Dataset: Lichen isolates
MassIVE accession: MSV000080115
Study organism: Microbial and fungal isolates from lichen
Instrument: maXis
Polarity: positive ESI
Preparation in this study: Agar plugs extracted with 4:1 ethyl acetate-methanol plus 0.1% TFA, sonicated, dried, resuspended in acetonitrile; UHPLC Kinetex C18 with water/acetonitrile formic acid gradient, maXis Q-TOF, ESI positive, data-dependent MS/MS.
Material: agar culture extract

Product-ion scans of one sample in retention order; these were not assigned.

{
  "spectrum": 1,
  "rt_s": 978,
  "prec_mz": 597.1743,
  "peak_list": [[115.0845, 1000], [127.0758, 531], [149.0927, 519], [158.0768, 658], [205.1112, 557], [226.2121, 557], [323.2698, 531], [326.2753, 519], [341.2817, 544], [355.3112, 570], [359.2950, 595], [391.6617, 506], [398.7952, 519], [407.3254, 519], [414.7616, 570], [415.1833, 646], [422.3878, 531], [424.8085, 506], [444.1383, 506], [518.3914, 696], [524.1989, 595], [528.1518, 620], [529.0898, 595], [549.2929, 506], [565.3134, 570], [578.9219, 544], [592.3693, 747], [594.5121, 506]]
}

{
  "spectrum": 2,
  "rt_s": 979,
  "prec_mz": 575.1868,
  "peak_list": [[141.0655, 634], [153.0720, 473], [154.0649, 559], [169.0535, 441], [202.0756, 452], [217.0985, 473], [227.0878, 828], [249.0248, 559], [270.0585, 516], [271.9620, 570], [310.9971, 721], [326.0584, 753], [327.0774, 494], [330.9943, 473], [344.7297, 559], [369.0094, 452], [387.0183, 1000], [405.0234, 580], [406.0572, 591], [419.0956, 1000], [420.0923, 699], [463.0541, 505], [481.0593, 452], [483.0596, 452], [499.0705, 656], [503.1086, 516], [515.3282, 527], [573.4195, 591]]
}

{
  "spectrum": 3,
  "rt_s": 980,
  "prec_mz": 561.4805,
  "peak_list": [[191.0750, 768], [221.1906, 821], [278.2269, 1000], [287.1507, 625], [297.9030, 625], [367.8481, 803], [371.3183, 786], [375.1708, 696], [421.2157, 803], [440.1670, 892], [463.3325, 750], [473.9480, 732], [486.1833, 643], [487.1009, 732], [496.5901, 964], [498.1125, 875], [506.2516, 714], [523.3102, 625], [540.9246, 732], [541.4200, 786], [544.3923, 714], [554.5622, 714], [558.3366, 928], [558.4072, 661], [559.3989, 643]]
}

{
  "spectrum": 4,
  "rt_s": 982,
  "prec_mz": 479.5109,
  "peak_list": [[82.0519, 273], [115.0577, 256], [125.1113, 329], [153.0554, 273], [168.9443, 267], [181.1279, 284], [201.2561, 318], [225.1530, 261], [228.1619, 244], [253.1169, 233], [259.1109, 295], [277.2054, 239], [291.1609, 295], [309.1853, 244], [321.2299, 256], [321.3230, 375], [409.1829, 290], [413.2290, 284], [421.3671, 772], [422.3581, 318], [423.3683, 557], [424.3786, 227], [461.4224, 772], [462.3564, 250], [462.4306, 1000], [463.4376, 250], [476.3280, 239], [477.3182, 352]]
}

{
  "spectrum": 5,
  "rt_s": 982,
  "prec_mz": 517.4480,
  "peak_list": [[165.1401, 679], [173.0770, 590], [199.1161, 692], [254.1407, 692], [310.1133, 500], [383.0291, 1000], [411.2269, 449], [438.1860, 641], [462.1553, 564], [515.4086, 539], [515.5708, 346]]
}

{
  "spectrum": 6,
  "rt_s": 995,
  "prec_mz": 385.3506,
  "peak_list": [[121.8628, 687], [138.1380, 765], [143.0866, 883], [162.9149, 961], [178.9915, 824], [251.9650, 961], [252.8950, 922], [265.9598, 726], [269.2545, 942], [284.0833, 785], [285.9749, 804], [289.2928, 980], [309.1747, 844], [322.1615, 765], [325.2731, 706], [329.9017, 706], [330.9508, 863], [336.1119, 804], [336.3527, 1000], [341.8241, 863], [350.0898, 824], [362.7019, 706], [372.6541, 824], [383.1888, 726]]
}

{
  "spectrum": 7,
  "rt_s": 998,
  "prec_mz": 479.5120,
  "peak_list": [[125.1032, 669], [155.1079, 338], [155.1252, 293], [173.0164, 323], [177.1083, 323], [225.1316, 308], [229.0912, 331], [306.8305, 361], [309.2056, 323], [321.3241, 511], [322.9403, 368], [331.9392, 466], [343.2230, 286], [363.8732, 301], [365.2982, 323], [370.4590, 406], [373.3451, 308], [409.1340, 316], [412.3163, 353], [421.3700, 639], [423.4346, 361], [439.1353, 376], [461.4200, 1000], [462.4196, 692], [462.4332, 376], [463.4247, 323], [477.1730, 301], [477.3151, 850]]
}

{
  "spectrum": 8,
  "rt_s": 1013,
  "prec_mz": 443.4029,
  "peak_list": [[226.9491, 780], [238.0456, 700], [242.9280, 700], [243.0987, 700], [286.2409, 740], [290.0244, 780], [303.3689, 820], [308.1747, 1000], [391.1813, 960], [422.3551, 880], [433.1762, 760], [441.2935, 760]]
}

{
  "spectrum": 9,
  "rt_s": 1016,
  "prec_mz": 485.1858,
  "peak_list": [[216.9106, 712], [232.9785, 712], [259.8355, 576], [313.0039, 797], [329.0992, 678], [352.7979, 847], [357.3580, 661], [361.0886, 712], [373.8839, 847], [395.1506, 881], [417.2696, 627], [424.8941, 729], [438.4436, 831], [438.8646, 627], [452.6545, 746], [464.4334, 593], [471.5155, 712], [482.2840, 729], [482.4262, 695], [482.8227, 1000], [483.2586, 678], [483.4001, 627]]
}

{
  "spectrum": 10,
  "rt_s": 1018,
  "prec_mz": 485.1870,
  "peak_list": [[106.9050, 864], [158.9632, 593], [283.0467, 729], [289.6845, 593], [311.3680, 593], [313.2521, 576], [318.8965, 763], [326.1734, 746], [330.0920, 610], [358.8674, 848], [363.2958, 813], [396.7336, 695], [404.4411, 763], [406.6574, 695], [416.9597, 695], [427.1359, 593], [431.5069, 678], [434.2065, 1000], [460.3540, 593], [482.8128, 813]]
}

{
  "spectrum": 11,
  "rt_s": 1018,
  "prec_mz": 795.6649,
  "peak_list": [[115.0935, 741], [133.0900, 778], [205.0420, 852], [226.9452, 796], [317.9235, 703], [318.8645, 926], [365.1303, 667], [372.1534, 722], [399.2627, 870], [419.1326, 741], [506.4243, 833], [523.8866, 667], [543.7682, 722], [657.4856, 500], [658.4907, 1000], [659.5007, 778], [660.3136, 722], [705.7346, 667], [725.4862, 852], [727.4917, 722], [737.7912, 722], [754.9775, 833], [771.8586, 685], [793.0289, 759], [793.4494, 463]]
}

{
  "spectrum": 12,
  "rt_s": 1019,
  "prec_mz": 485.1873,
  "peak_list": [[158.9660, 982], [237.0544, 655], [269.9663, 636], [281.8998, 727], [304.1521, 691], [355.2541, 946], [357.3461, 709], [389.9533, 946], [399.1918, 709], [399.6651, 636], [400.1706, 673], [441.7750, 709], [446.7373, 818], [465.9354, 818], [482.2890, 1000], [482.7874, 800], [483.0760, 727], [483.3735, 655]]
}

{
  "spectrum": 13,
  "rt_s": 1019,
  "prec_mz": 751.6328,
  "peak_list": [[247.8281, 683], [283.1074, 746], [294.9453, 857], [325.2760, 1000], [392.8867, 635], [423.2872, 651], [443.9109, 746], [455.9119, 667], [484.2972, 556], [494.8079, 746], [510.4145, 794], [537.2545, 651], [550.0289, 651], [555.9819, 698], [657.4722, 810], [708.6890, 572], [715.4707, 667], [744.2175, 715], [747.4677, 587], [749.4006, 603], [749.4605, 651], [749.5031, 429], [751.6414, 619]]
}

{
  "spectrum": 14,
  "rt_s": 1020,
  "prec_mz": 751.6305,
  "peak_list": [[133.0860, 634], [173.0038, 700], [175.1333, 700], [215.0421, 717], [237.1102, 867], [238.0366, 650], [246.0119, 717], [354.8426, 634], [361.2254, 617], [371.1460, 767], [399.2367, 667], [413.2919, 667], [414.9078, 734], [429.2050, 650], [430.9137, 600], [455.3312, 683], [458.2831, 667], [477.9557, 617], [481.1945, 667], [484.2635, 750], [496.2588, 650], [510.8566, 650], [511.2885, 1000], [537.0116, 667], [583.2070, 834], [670.4554, 617], [719.9032, 667], [729.3212, 683]]
}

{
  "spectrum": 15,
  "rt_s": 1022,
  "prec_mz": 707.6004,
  "peak_list": [[107.9698, 733], [150.1295, 613], [163.0596, 507], [215.0155, 493], [217.0836, 600], [242.9184, 600], [247.1114, 533], [291.1980, 533], [301.1403, 760], [329.2835, 507], [420.8876, 493], [422.2564, 507], [428.9817, 507], [431.9091, 1000], [443.8904, 693], [447.9796, 826], [452.3583, 560], [466.9589, 720], [559.1028, 560], [562.4536, 573], [621.4551, 693], [638.7245, 586], [650.7310, 613], [664.7618, 493], [687.4265, 507], [705.3929, 520], [705.5055, 667], [706.0220, 613]]
}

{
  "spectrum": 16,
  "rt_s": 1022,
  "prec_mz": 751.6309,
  "peak_list": [[158.9611, 632], [202.9420, 649], [240.8879, 947], [269.9928, 649], [298.9168, 684], [317.0059, 614], [329.2510, 754], [333.1735, 772], [335.2255, 947], [359.2531, 614], [362.6787, 719], [364.9259, 719], [452.2567, 719], [456.8647, 649], [460.7738, 737], [468.8014, 1000], [479.9715, 649], [512.2454, 684], [524.9135, 614], [535.4391, 667], [575.4449, 684], [699.5327, 737], [714.5828, 649], [748.4265, 772], [749.8972, 632]]
}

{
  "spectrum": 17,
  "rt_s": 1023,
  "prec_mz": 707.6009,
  "peak_list": [[89.1127, 694], [175.1407, 951], [208.1173, 774], [226.9485, 951], [243.9397, 645], [254.2543, 951], [311.2537, 645], [317.8140, 629], [355.2922, 613], [372.3767, 839], [399.2634, 790], [415.3527, 678], [429.6946, 694], [432.1113, 758], [445.3083, 1000], [448.3203, 597], [475.7467, 710], [506.8193, 597], [509.3719, 597], [529.3221, 758], [546.4222, 694], [563.5060, 968], [564.9242, 855], [581.1262, 597], [621.1568, 710], [648.4224, 742], [689.5824, 726], [692.4178, 694]]
}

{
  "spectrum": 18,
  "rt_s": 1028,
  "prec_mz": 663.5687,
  "peak_list": [[191.1480, 395], [200.0683, 395], [230.1674, 385], [236.1141, 385], [254.8285, 422], [275.0480, 450], [276.1714, 477], [283.2810, 395], [395.6560, 450], [404.2808, 523], [419.2139, 404], [421.1599, 486], [472.8202, 532], [480.9297, 431], [499.7329, 477], [506.8407, 395], [517.8410, 395], [530.9982, 495], [560.1886, 404], [563.9113, 404], [594.2913, 404], [595.2523, 395], [617.9060, 413], [634.1888, 440], [643.6308, 431], [648.6694, 404], [661.5090, 1000], [663.5670, 752]]
}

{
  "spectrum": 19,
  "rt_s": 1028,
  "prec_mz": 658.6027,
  "peak_list": [[270.9869, 298], [275.9035, 348], [303.1977, 286], [311.2555, 224], [325.2753, 230], [355.2721, 236], [359.0483, 298], [371.7118, 248], [374.3024, 360], [391.7585, 255], [399.2547, 1000], [400.2680, 255], [482.2836, 311], [487.4459, 236], [519.4409, 304], [560.5231, 329], [570.9844, 224], [595.3251, 261], [613.5209, 224], [641.4446, 230], [641.4938, 391], [643.4894, 255], [655.5353, 236], [656.5599, 255], [656.6058, 236], [658.5972, 360]]
}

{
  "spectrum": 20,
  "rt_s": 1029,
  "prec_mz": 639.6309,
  "peak_list": [[115.0868, 1000], [129.1047, 370], [133.0891, 358], [133.0964, 335], [135.1147, 318], [137.0709, 249], [159.0836, 353], [183.2192, 283], [226.9511, 301], [249.2134, 254], [265.2582, 330], [309.2750, 283], [345.2879, 474], [364.2029, 306], [364.2786, 670], [365.3128, 347], [366.2948, 312], [447.3088, 335], [465.0415, 254], [499.3506, 324], [522.4299, 347], [569.2977, 249], [612.6045, 243], [635.2168, 249], [636.5010, 983], [637.1257, 278], [637.4207, 243], [637.4970, 434]]
}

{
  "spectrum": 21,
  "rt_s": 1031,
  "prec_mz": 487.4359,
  "peak_list": [[93.0688, 831], [119.0795, 746], [243.2126, 746], [266.1569, 695], [290.8849, 831], [339.3438, 627], [352.2777, 610], [373.1562, 898], [394.9005, 797], [423.0860, 610], [453.8059, 627], [456.6509, 847], [464.1280, 712], [473.1061, 593], [484.3753, 593], [485.1089, 593], [485.2254, 1000], [485.3262, 847], [485.3876, 644], [485.4446, 898]]
}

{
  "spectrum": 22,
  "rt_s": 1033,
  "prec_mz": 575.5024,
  "peak_list": [[205.1102, 500], [214.1517, 693], [236.8240, 513], [250.1859, 500], [261.9235, 551], [282.1899, 693], [319.8672, 616], [333.1214, 487], [352.8977, 475], [404.9932, 782], [417.3902, 500], [428.6875, 538], [438.8297, 462], [444.2620, 641], [457.3864, 449], [480.1223, 744], [480.3884, 462], [507.1272, 641], [521.6473, 769], [523.3533, 667], [537.9360, 641], [541.5563, 808], [546.7465, 590], [554.1612, 462], [573.1261, 538], [573.4394, 462], [573.9649, 538], [575.5012, 1000]]
}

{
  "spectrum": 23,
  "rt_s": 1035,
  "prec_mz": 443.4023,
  "peak_list": [[204.8855, 520], [217.9255, 586], [225.8164, 586], [242.9365, 547], [272.2894, 547], [280.8213, 586], [367.2975, 560], [374.2720, 627], [375.3084, 480], [386.1971, 693], [386.2993, 413], [401.9876, 600], [404.4853, 573], [423.3522, 520], [426.9510, 573], [437.4224, 1000], [441.2884, 533]]
}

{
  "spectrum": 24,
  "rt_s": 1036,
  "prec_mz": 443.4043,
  "peak_list": [[185.0911, 615], [235.8235, 514], [286.9705, 514], [302.0930, 543], [307.8937, 615], [385.2388, 672], [386.6971, 672], [402.2702, 700], [441.2823, 1000]]
}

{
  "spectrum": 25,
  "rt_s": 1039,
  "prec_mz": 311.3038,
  "peak_list": [[112.9239, 537], [116.8767, 582], [184.1745, 642], [207.0331, 657], [207.1849, 612], [225.0363, 582], [226.0256, 537], [271.2721, 821], [295.1191, 701], [309.2041, 1000]]
}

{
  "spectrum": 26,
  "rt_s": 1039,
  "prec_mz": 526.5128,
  "peak_list": [[133.0992, 402], [151.0938, 356], [177.1110, 629], [221.1378, 326], [226.9451, 296], [238.1583, 341], [244.8789, 303], [270.2373, 333], [271.2622, 341], [281.2514, 303], [285.2271, 273], [287.1023, 296], [315.2923, 371], [320.8755, 303], [337.2462, 273], [353.1073, 318], [364.6816, 296], [379.7511, 341], [397.9792, 280], [412.8612, 303], [418.0087, 296], [486.4271, 341], [498.1416, 280], [509.4150, 1000], [510.4288, 311], [521.2432, 341], [523.4083, 379], [524.3386, 364]]
}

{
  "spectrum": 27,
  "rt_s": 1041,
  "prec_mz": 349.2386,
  "peak_list": [[106.8823, 1000], [107.0407, 745], [134.8913, 804], [194.9832, 942], [271.0587, 687], [271.1603, 863], [309.1941, 687], [347.2489, 726], [347.3453, 863]]
}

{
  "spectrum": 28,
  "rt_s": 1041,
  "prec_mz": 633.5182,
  "peak_list": [[129.8927, 424], [129.9902, 586], [137.0644, 1000], [138.0718, 384], [158.9589, 434], [226.9446, 364], [281.2105, 455], [299.2598, 424], [301.2185, 364], [338.8814, 445], [359.2762, 384], [377.2646, 596], [378.2358, 364], [391.2934, 505], [429.2479, 455], [430.9079, 424], [555.6237, 455], [564.6387, 455], [581.4795, 374], [582.5165, 445], [601.3707, 404], [612.5348, 445], [613.3871, 515], [617.4949, 374], [621.0111, 465], [627.8441, 505], [630.6498, 364], [631.3096, 445]]
}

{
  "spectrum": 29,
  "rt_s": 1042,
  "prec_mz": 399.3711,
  "peak_list": [[54.0618, 769], [60.0842, 708], [123.1596, 923], [129.9909, 1000], [133.9799, 600], [190.2328, 662], [197.9710, 677], [213.9771, 677], [242.8369, 615], [294.3058, 754], [299.2737, 677], [309.1383, 615], [325.7635, 677], [329.6978, 631], [343.1153, 831], [347.0896, 615], [347.7499, 708], [349.3847, 861], [350.4085, 708], [351.1950, 569], [357.1538, 846], [359.2480, 646], [371.7040, 615], [375.4236, 585], [381.3232, 677], [388.3506, 662], [397.1734, 785], [397.2905, 615]]
}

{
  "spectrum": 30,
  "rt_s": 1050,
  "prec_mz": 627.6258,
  "peak_list": [[96.0195, 295], [107.1168, 334], [114.0537, 269], [115.0853, 1000], [116.0686, 282], [130.1013, 263], [134.9744, 327], [156.0058, 346], [159.0740, 269], [170.1715, 327], [194.1891, 282], [238.2192, 289], [240.1891, 321], [305.2973, 295], [311.2570, 455], [314.2430, 257], [332.9902, 334], [333.1936, 257], [333.2759, 353], [351.3436, 308], [352.2790, 519], [352.7364, 321], [353.2898, 846], [368.2162, 353], [370.3073, 282], [496.1969, 295], [624.6163, 282], [625.5181, 917]]
}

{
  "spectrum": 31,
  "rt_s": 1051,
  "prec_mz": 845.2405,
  "peak_list": [[77.9909, 880], [243.8828, 980], [300.1897, 840], [311.2514, 760], [332.9103, 1000], [349.2205, 720], [355.2827, 960], [413.2243, 720], [425.2547, 800], [431.2515, 760], [435.1556, 780], [514.9456, 700], [520.7878, 740], [540.9166, 800], [555.2620, 720], [567.3938, 740], [640.3469, 960], [665.5643, 740], [780.8064, 940], [799.8043, 760], [809.6801, 1000], [811.8561, 700]]
}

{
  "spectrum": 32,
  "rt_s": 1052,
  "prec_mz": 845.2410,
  "peak_list": [[171.0892, 796], [227.0526, 908], [299.2629, 1000], [311.2409, 852], [313.0517, 760], [383.0112, 648], [394.0536, 722], [415.1969, 741], [437.1881, 648], [442.2879, 760], [489.4462, 982], [555.2597, 482], [650.0070, 704], [685.5250, 704], [745.2356, 722], [750.2859, 778], [807.9766, 833], [842.4655, 722], [843.6829, 593]]
}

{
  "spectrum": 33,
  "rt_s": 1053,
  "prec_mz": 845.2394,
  "peak_list": [[167.9721, 623], [226.9448, 688], [227.9533, 590], [230.0343, 623], [265.9356, 590], [273.2222, 918], [312.2039, 590], [315.2212, 688], [317.1853, 803], [333.9499, 574], [400.3006, 1000], [427.2462, 590], [436.6684, 836], [443.1340, 754], [490.2878, 967], [501.4377, 688], [508.5306, 623], [566.0392, 918], [585.4742, 705], [607.3541, 688], [669.1893, 574], [716.9383, 606], [755.6381, 639], [766.2885, 574], [801.3607, 639], [824.1399, 623], [837.2867, 590], [841.5940, 967]]
}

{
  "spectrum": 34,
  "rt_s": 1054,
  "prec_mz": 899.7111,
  "peak_list": [[125.9403, 276], [181.0949, 192], [226.9463, 394], [237.2192, 207], [265.9618, 192], [307.9182, 207], [355.0731, 207], [425.2455, 192], [437.1720, 192], [469.3254, 197], [531.4794, 236], [600.5756, 187], [609.3326, 232], [627.5202, 202], [645.3426, 1000], [646.3484, 571], [657.3502, 665], [658.3381, 261], [685.2549, 192], [729.0107, 281], [738.2932, 192], [751.4756, 192], [825.5464, 192], [877.4698, 202], [889.5848, 222], [897.5418, 271], [897.8571, 241], [898.1589, 192]]
}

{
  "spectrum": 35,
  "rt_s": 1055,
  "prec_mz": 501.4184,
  "peak_list": [[105.0365, 836], [158.9681, 567], [161.0171, 865], [161.0802, 582], [183.1145, 537], [219.9098, 597], [226.9439, 1000], [250.1859, 582], [294.9240, 627], [299.0671, 806], [315.0518, 656], [339.1490, 627], [362.9279, 552], [365.1679, 522], [499.3328, 492], [499.7815, 656]]
}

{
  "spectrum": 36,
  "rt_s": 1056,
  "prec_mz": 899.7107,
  "peak_list": [[129.9880, 266], [145.0495, 260], [226.9480, 302], [226.9780, 278], [241.0446, 272], [280.3042, 296], [286.2362, 249], [365.1096, 237], [402.9453, 343], [405.1575, 266], [420.7110, 272], [439.1528, 231], [472.5084, 231], [624.9804, 260], [644.5599, 249], [645.3477, 899], [646.3477, 462], [647.3534, 391], [657.3458, 1000], [671.3797, 231], [672.4785, 231], [753.7307, 260], [855.8748, 331], [866.4396, 243], [894.6079, 331], [897.2408, 278], [897.4879, 243], [897.5665, 260]]
}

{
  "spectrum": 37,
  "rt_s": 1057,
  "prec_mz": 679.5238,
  "peak_list": [[101.0609, 333], [135.1227, 364], [137.0077, 333], [198.1783, 434], [212.2021, 395], [233.0143, 333], [251.1219, 318], [278.9964, 403], [283.2609, 310], [294.2820, 457], [295.2011, 325], [352.3112, 356], [355.8726, 310], [375.3042, 302], [389.1944, 302], [401.2235, 403], [402.2346, 612], [405.8389, 356], [427.3537, 364], [438.2216, 302], [442.2469, 349], [558.2308, 419], [660.0015, 318], [676.4017, 411], [676.5327, 341], [676.6553, 372], [677.4435, 1000], [677.9449, 372]]
}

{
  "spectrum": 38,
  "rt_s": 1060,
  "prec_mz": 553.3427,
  "peak_list": [[49.9310, 75], [126.8643, 63], [137.1309, 69], [149.0262, 72], [171.1205, 69], [199.8682, 61], [265.9615, 81], [279.1023, 87], [285.2380, 168], [286.2459, 72], [295.2212, 63], [299.2114, 73], [299.2554, 1000], [300.2633, 271], [311.2686, 63], [312.2389, 58], [321.9167, 58], [404.2522, 61], [416.3861, 69], [442.4303, 66], [450.4745, 75], [457.3136, 72], [468.2650, 84], [486.7686, 89], [518.8460, 64], [544.9233, 90], [550.6086, 107], [551.6355, 66]]
}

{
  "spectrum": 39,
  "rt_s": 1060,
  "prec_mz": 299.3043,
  "peak_list": [[90.0674, 374], [95.0838, 1000], [125.1263, 535], [187.1217, 485], [214.1399, 616], [225.1882, 444], [231.1221, 515], [242.2540, 454], [243.2321, 424], [244.2346, 374], [283.1812, 475], [297.1362, 434], [297.2405, 909]]
}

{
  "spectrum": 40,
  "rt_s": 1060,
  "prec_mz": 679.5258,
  "peak_list": [[135.0022, 360], [146.1217, 1000], [172.1060, 550], [219.1783, 530], [237.1117, 400], [307.1396, 560], [367.3042, 400], [371.2624, 440], [394.7454, 400], [402.2364, 440], [404.9167, 560], [413.2609, 410], [417.3328, 570], [425.2679, 390], [432.9707, 380], [442.8742, 370], [450.7787, 500], [467.7526, 370], [538.4526, 420], [619.4148, 450], [639.3151, 460], [642.4186, 470], [652.8924, 370], [667.8461, 410], [674.0217, 480], [677.1927, 570], [677.4376, 510], [677.8713, 430]]
}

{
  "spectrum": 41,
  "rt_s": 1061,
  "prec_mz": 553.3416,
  "peak_list": [[131.9192, 70], [146.0939, 57], [193.8705, 69], [271.8195, 54], [285.2392, 100], [288.1180, 60], [296.2448, 72], [297.2561, 57], [298.9501, 79], [299.2558, 1000], [300.2607, 317], [301.2613, 93], [312.2735, 67], [313.2728, 91], [331.0433, 59], [347.8946, 60], [413.4919, 60], [419.1844, 132], [455.3188, 58], [464.3975, 59], [501.3177, 118], [518.3087, 70], [527.9525, 59], [528.9728, 54], [533.2520, 57], [535.4488, 101], [541.0978, 72], [551.6328, 71]]
}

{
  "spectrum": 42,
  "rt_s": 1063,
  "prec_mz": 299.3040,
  "peak_list": [[99.0760, 755], [111.1123, 939], [121.0571, 959], [161.1306, 816], [165.1749, 980], [191.0762, 776], [243.2325, 673], [268.0102, 959], [277.8138, 796], [283.1801, 898], [297.1495, 1000], [297.2387, 857]]
}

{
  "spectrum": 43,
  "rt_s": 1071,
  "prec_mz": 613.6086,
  "peak_list": [[115.0856, 502], [135.1156, 156], [149.1284, 428], [157.1016, 202], [200.0907, 173], [216.8424, 251], [223.2109, 247], [226.9443, 189], [263.0003, 156], [265.1574, 185], [291.8560, 185], [292.2676, 169], [305.2872, 169], [318.2461, 177], [333.3103, 177], [338.2737, 300], [352.9014, 165], [355.2960, 210], [371.4430, 181], [436.9431, 173], [443.2390, 160], [484.2785, 202], [545.9789, 173], [571.9164, 202], [611.2894, 255], [611.3583, 198], [611.5422, 1000], [611.9214, 202]]
}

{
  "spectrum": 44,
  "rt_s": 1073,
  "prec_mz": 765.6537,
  "peak_list": [[137.0635, 673], [152.1744, 837], [158.0184, 800], [176.1530, 782], [198.0577, 746], [226.9438, 727], [226.9615, 1000], [247.1511, 691], [248.9314, 654], [254.0346, 709], [281.0009, 945], [297.2835, 654], [317.2102, 691], [392.8303, 727], [398.3084, 709], [414.3057, 746], [474.1579, 764], [575.5010, 637], [603.4517, 654], [752.6816, 782], [761.5363, 746], [761.6132, 691]]
}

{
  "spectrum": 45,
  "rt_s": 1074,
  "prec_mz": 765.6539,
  "peak_list": [[153.0966, 920], [158.9681, 980], [169.0548, 780], [211.0643, 720], [214.1839, 780], [226.9486, 920], [261.2059, 920], [265.9619, 740], [337.1060, 860], [359.1991, 740], [359.3274, 780], [399.2745, 920], [399.3898, 960], [413.2737, 720], [416.2369, 760], [453.3479, 800], [456.8420, 840], [457.5441, 740], [462.2987, 720], [503.1153, 700], [508.9532, 760], [627.4558, 1000], [628.0192, 860], [639.4772, 700], [679.4277, 960], [713.5488, 880], [725.4584, 720], [761.5589, 960]]
}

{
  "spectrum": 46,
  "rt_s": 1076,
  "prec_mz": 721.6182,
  "peak_list": [[108.9831, 780], [109.1036, 840], [130.9907, 920], [141.0910, 860], [246.0639, 980], [265.9621, 760], [308.3029, 780], [391.2114, 881], [392.9808, 860], [427.1977, 780], [441.3938, 960], [446.3918, 860], [461.3410, 1000], [516.3569, 800], [561.4568, 760], [561.4945, 920], [566.2487, 960], [571.3748, 860], [577.5162, 840], [578.5071, 920], [620.0504, 860], [628.5035, 760], [657.3969, 980], [684.7349, 780], [699.6784, 1000], [706.4645, 800], [719.4816, 780], [719.5707, 920]]
}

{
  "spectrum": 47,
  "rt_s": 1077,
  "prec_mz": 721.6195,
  "peak_list": [[226.9501, 712], [244.1783, 780], [266.1531, 746], [301.1389, 678], [302.9132, 847], [309.1800, 644], [325.9068, 644], [341.2521, 797], [371.1513, 712], [386.1844, 678], [403.2845, 661], [496.2636, 627], [534.3734, 627], [547.3837, 881], [577.5201, 559], [578.5193, 610], [581.3544, 610], [623.5179, 763], [639.4158, 966], [653.2231, 695], [674.2388, 729], [680.4542, 695], [687.4390, 898], [709.8313, 627], [718.5362, 746], [719.4692, 1000], [719.5247, 424]]
}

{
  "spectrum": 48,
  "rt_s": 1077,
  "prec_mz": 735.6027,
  "peak_list": [[120.9674, 703], [164.8707, 891], [217.1090, 969], [260.1708, 609], [282.1361, 672], [301.1423, 719], [325.2784, 594], [379.2581, 609], [430.9109, 594], [439.1546, 735], [441.2925, 609], [449.2842, 547], [583.4966, 578], [596.3007, 594], [604.4148, 594], [618.9098, 609], [648.6381, 562], [671.4899, 1000], [672.4565, 703], [689.5068, 578], [697.4414, 641], [720.5609, 562], [732.3401, 735], [732.7441, 906], [732.8250, 609], [733.5151, 516], [733.6661, 562], [735.6129, 578]]
}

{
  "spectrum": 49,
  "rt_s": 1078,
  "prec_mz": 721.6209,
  "peak_list": [[164.0053, 474], [232.9832, 485], [251.2378, 423], [272.1865, 608], [277.2067, 505], [283.2935, 423], [306.2087, 423], [330.2826, 495], [344.9489, 423], [357.1341, 433], [362.9456, 526], [365.3952, 433], [371.1660, 454], [404.0795, 1000], [409.8608, 443], [413.2158, 464], [429.2841, 557], [436.3059, 505], [438.1785, 515], [441.2871, 526], [505.2141, 474], [577.5689, 577], [578.5319, 743], [585.1505, 454], [587.9509, 454], [679.0056, 485], [687.9650, 505], [715.1263, 505]]
}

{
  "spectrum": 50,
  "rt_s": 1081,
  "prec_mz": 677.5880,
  "peak_list": [[147.9880, 633], [164.0512, 733], [192.1807, 800], [199.1343, 650], [217.1028, 650], [267.1179, 617], [306.0451, 733], [310.3004, 1000], [319.1727, 700], [371.1469, 833], [400.3080, 816], [420.2484, 900], [471.4091, 816], [507.7761, 666], [511.9913, 816], [536.4726, 716], [541.9071, 633], [559.0806, 600], [601.0914, 867], [632.3089, 683], [637.9715, 683], [639.0275, 650], [642.9425, 617], [644.4623, 750], [662.2715, 600], [673.5065, 650], [675.5596, 716], [675.6345, 617]]
}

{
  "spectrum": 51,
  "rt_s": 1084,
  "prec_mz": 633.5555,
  "peak_list": [[116.0670, 469], [150.1413, 479], [217.0800, 448], [269.1032, 479], [270.2831, 375], [275.8610, 510], [304.2452, 469], [346.8896, 500], [353.2607, 375], [354.2863, 552], [392.2984, 385], [451.1852, 385], [490.2709, 375], [520.8662, 375], [523.7863, 417], [554.3444, 437], [576.4377, 437], [582.2194, 427], [599.3965, 417], [599.8984, 385], [623.0083, 448], [629.5212, 740], [630.5441, 1000], [631.3625, 437], [631.5563, 448]]
}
